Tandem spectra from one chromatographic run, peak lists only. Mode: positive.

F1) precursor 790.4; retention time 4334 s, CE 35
strong (>30%): 305.1 387.1 403.9 410.0 483.2 520.4 573.1 591.6 607.1 695.3 707.0 723.2 772.1 773.5

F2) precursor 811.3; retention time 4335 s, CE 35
strong (>30%): 425.2 479.3 548.4 707.2 727.6 792.5
medium (5-30%): 504.2 537.3 650.7 681.4 691.3 708.8 737.0 793.6

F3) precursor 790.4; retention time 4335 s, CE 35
strong (>30%): 373.2 441.4 483.3 487.3 525.3 579.2 643.4 681.2 691.4 703.2 705.1 709.6 745.4 768.1

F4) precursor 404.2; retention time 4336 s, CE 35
strong (>30%): 388.1
medium (5-30%): 387.4

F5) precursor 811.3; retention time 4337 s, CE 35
strong (>30%): 282.5 318.5 347.3 453.0 625.5 687.4 691.1 750.4 751.3 765.7 776.3 783.0 793.4 800.9

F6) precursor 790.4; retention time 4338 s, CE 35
strong (>30%): 403.9 596.6 617.3 635.8 705.7 717.3 755.7 763.3 769.6 771.0 773.4
medium (5-30%): 591.6 703.4 774.3

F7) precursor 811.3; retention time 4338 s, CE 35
strong (>30%): 403.0 425.1 650.7 656.2 751.2 775.6 794.0 794.7 795.4
medium (5-30%): 381.5 415.3 562.3 597.2 737.4

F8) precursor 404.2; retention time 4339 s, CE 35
strong (>30%): 388.1
medium (5-30%): 387.1

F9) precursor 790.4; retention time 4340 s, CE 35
strong (>30%): 301.6 318.3 371.0 437.5 513.5 551.2 661.4 677.4 703.1 704.5 717.3 737.3 759.3 773.3

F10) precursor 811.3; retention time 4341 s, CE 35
strong (>30%): 254.1 263.7 426.4 552.3 662.3 667.3 742.0 767.6 779.4 792.7
medium (5-30%): 319.2 576.4 580.5 605.2

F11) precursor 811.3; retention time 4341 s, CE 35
strong (>30%): 265.1 285.1 333.0 393.4 416.3 417.3 425.3 432.3 619.4 639.3 681.3 701.5 776.2 794.2

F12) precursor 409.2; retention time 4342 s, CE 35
strong (>30%): 289.2 390.5 391.4
medium (5-30%): 229.3 237.1 275.1 290.2 299.3 319.4 340.2 342.8 349.2 379.2
weak (<5%): 331.4

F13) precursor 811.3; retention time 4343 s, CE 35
strong (>30%): 405.1 645.9 663.2 679.1 697.7 711.7 751.3 775.0 776.1 783.6 794.5 795.3
medium (5-30%): 613.3 620.0

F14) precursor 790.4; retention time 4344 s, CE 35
strong (>30%): 405.1 446.9 489.1 528.5 532.4 563.2 656.2 671.5 672.3 678.6 696.4 746.1 756.2 775.0

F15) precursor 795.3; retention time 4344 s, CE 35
strong (>30%): 409.2
medium (5-30%): 777.3

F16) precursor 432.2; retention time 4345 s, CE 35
strong (>30%): 387.1
medium (5-30%): 281.0 369.2
weak (<5%): 267.0

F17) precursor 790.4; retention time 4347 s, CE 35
strong (>30%): 598.9 696.4 759.2 773.6
medium (5-30%): 239.1 401.3 410.5 449.6 458.3 626.3 684.3 694.3 748.0 754.3

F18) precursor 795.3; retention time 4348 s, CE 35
strong (>30%): 409.2

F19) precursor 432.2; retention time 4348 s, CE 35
strong (>30%): 387.1
medium (5-30%): 281.0 369.3
weak (<5%): 267.0

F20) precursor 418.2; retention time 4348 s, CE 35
strong (>30%): 387.1
medium (5-30%): 281.1 369.3
weak (<5%): 267.0

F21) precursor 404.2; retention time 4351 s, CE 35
strong (>30%): 387.1
medium (5-30%): 386.5

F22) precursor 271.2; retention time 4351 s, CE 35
strong (>30%): 253.1
medium (5-30%): 127.0 129.0 143.0 157.0 193.1 196.8 207.0 211.1 223.1 224.9 235.1 243.1
weak (<5%): 183.1

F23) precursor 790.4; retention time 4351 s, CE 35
strong (>30%): 315.5 344.3 406.4 416.2 673.4 702.1 773.8
medium (5-30%): 447.5 452.4 453.2 475.4 707.0 745.9 775.3

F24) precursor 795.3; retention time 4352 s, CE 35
strong (>30%): 409.3

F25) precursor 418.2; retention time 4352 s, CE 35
strong (>30%): 387.1
medium (5-30%): 281.1 369.2
weak (<5%): 267.1

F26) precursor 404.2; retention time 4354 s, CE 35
strong (>30%): 387.1

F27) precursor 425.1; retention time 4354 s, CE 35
strong (>30%): 304.4 406.4 407.4
medium (5-30%): 160.2 277.2 282.9 305.4 337.3 351.2 365.3 367.4 382.3 415.8 425.2

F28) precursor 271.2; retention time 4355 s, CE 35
strong (>30%): 253.1
medium (5-30%): 77.0 96.9 111.0 126.9 157.1 207.0 210.9 225.1 235.1 243.1
weak (<5%): 129.0 139.0 193.1

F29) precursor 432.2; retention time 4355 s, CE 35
strong (>30%): 387.2
medium (5-30%): 281.0 369.2

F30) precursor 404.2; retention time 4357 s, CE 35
strong (>30%): 387.1

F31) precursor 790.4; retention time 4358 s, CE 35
strong (>30%): 282.3 353.1 485.2 493.9 521.2 542.5 574.6 583.7 603.5 608.7 771.6 773.3
medium (5-30%): 401.1 637.7

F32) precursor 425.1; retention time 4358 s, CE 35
strong (>30%): 304.4 305.5 406.4 407.2
medium (5-30%): 251.2 253.2 295.2 311.1 337.3 365.4 379.4 389.2 407.8 416.1

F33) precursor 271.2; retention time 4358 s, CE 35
strong (>30%): 253.1
medium (5-30%): 127.0 193.1 206.8 225.1 235.1 243.3 271.4
weak (<5%): 76.9 142.8 157.0 177.0 188.9

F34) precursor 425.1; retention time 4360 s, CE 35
strong (>30%): 304.4 351.3 365.5 406.4 407.3
medium (5-30%): 213.2 239.3 305.4 339.4 366.6 367.3 389.2 396.2 415.3

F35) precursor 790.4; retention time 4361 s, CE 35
strong (>30%): 346.5 381.3 445.4 458.6 499.9 659.6 699.8 757.6 762.5 772.4
medium (5-30%): 350.8 373.3 577.6 675.8

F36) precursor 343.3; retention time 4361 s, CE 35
strong (>30%): 325.3

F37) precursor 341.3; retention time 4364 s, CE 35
strong (>30%): 325.2

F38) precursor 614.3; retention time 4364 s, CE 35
strong (>30%): 578.8 596.7
medium (5-30%): 228.2 308.1 323.8 325.2 341.8 381.2 452.1 470.4 498.4 545.7 556.6 595.5

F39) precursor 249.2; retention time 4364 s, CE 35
strong (>30%): 173.4 174.1 204.0 222.2 232.1
medium (5-30%): 115.0 115.8 116.8 118.1 190.2 192.1 208.1 209.1 214.2

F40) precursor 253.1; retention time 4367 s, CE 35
strong (>30%): 150.9 152.0 253.1
medium (5-30%): 129.0 129.9 162.1 175.8 198.2 206.1 208.2 225.1 226.1 236.1 239.2

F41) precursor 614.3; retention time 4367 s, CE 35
strong (>30%): 221.0 365.5 498.5 515.1 533.1 533.8 539.0 568.0 572.7 574.3 578.4 585.3 595.7 596.4

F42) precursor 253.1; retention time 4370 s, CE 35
strong (>30%): 150.9 152.0
medium (5-30%): 77.9 105.0 128.9 130.0 153.0 170.0 180.1 186.2 226.0 236.1 239.2 253.2

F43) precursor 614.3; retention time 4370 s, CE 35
strong (>30%): 530.4 578.2 595.4 596.3
medium (5-30%): 407.1 438.1 475.4 509.6 517.3 550.5 553.1 567.6 581.5 597.4

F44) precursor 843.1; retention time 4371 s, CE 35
strong (>30%): 384.2 496.8 509.2 700.3 824.9
medium (5-30%): 255.2 357.2 498.6 590.0 614.2 644.3 663.5 754.6 755.3

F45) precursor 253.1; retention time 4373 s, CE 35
strong (>30%): 150.9 151.9 253.1
medium (5-30%): 129.0 130.0 152.8 197.1 198.0 226.3 236.2 239.0
weak (<5%): 103.9

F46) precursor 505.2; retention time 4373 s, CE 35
strong (>30%): 253.1 486.2 487.3
medium (5-30%): 184.0 256.9 283.1 297.4 299.2 313.1 431.3 439.1 455.3 458.9 495.5

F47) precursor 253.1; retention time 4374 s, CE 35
strong (>30%): 129.9 151.0 152.0 152.9
medium (5-30%): 128.9 155.1 167.1 181.2 209.2 211.8 227.1 237.1 239.1 240.1

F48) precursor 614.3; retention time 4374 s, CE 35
strong (>30%): 595.8
medium (5-30%): 278.4 282.9 295.1 308.2 324.3 431.4 501.2 514.4 530.1 533.1 552.4 578.3 600.8

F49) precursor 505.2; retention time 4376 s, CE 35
strong (>30%): 184.1 253.0 445.8 486.3 487.4
medium (5-30%): 283.1 307.2 310.3 319.2 333.3 347.5 375.3 431.4 488.6

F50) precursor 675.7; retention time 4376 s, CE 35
strong (>30%): 513.4 514.5
medium (5-30%): 347.0 365.3 657.7
weak (<5%): 421.2 549.3 657.0

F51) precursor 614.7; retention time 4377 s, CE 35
strong (>30%): 323.5 341.1 363.2 367.5 397.2 503.2 512.4 538.4 542.7 555.4 565.9 578.3 596.2 597.2

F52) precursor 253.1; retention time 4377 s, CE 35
strong (>30%): 150.9 151.9 153.0
medium (5-30%): 107.1 128.9 130.0 130.9 166.8 168.0 169.0 199.1 227.1 237.1 240.1

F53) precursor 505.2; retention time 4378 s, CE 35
strong (>30%): 184.0 253.1 375.2 447.2 458.9 461.4 487.5
medium (5-30%): 283.1 307.3 398.9 419.3 443.4 476.7 486.2

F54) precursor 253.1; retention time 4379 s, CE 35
strong (>30%): 150.9 152.0 152.9 240.1
medium (5-30%): 129.0 130.0 131.1 169.1 195.0 209.0 227.2 237.3
weak (<5%): 167.0 183.1

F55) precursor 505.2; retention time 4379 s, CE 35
strong (>30%): 253.2 254.2 487.4 489.4
medium (5-30%): 255.1 269.2 313.1 358.5 371.2 420.3 447.3 469.3 485.6 488.3

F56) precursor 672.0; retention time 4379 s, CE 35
strong (>30%): 253.9 419.2 457.3 460.6 529.3 547.2 583.5 611.6 624.7 626.2 635.5 636.3 653.3 654.2

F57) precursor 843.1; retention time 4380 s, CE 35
strong (>30%): 590.2 668.8 716.1 820.5 825.5
medium (5-30%): 338.2 419.4 460.5 526.6 564.5 588.9 655.5 720.3 824.7

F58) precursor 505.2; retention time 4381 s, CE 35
strong (>30%): 253.1 254.1 487.4 488.5
medium (5-30%): 194.2 254.9 379.4 380.2 424.6 446.5 447.4 454.6 456.2 459.7

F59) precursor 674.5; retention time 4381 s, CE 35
strong (>30%): 513.4
medium (5-30%): 365.1 421.5 656.2
weak (<5%): 500.5

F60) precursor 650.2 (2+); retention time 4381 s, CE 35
strong (>30%): 524.1
medium (5-30%): 398.0

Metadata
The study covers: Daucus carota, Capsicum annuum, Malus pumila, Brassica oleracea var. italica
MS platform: LTQ-FT (Thermo Fisher Scientific)
This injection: organism: Citrus unshiu; tissue: peeled fruit; isolate: KDRI2022_SE62_KP010
Title: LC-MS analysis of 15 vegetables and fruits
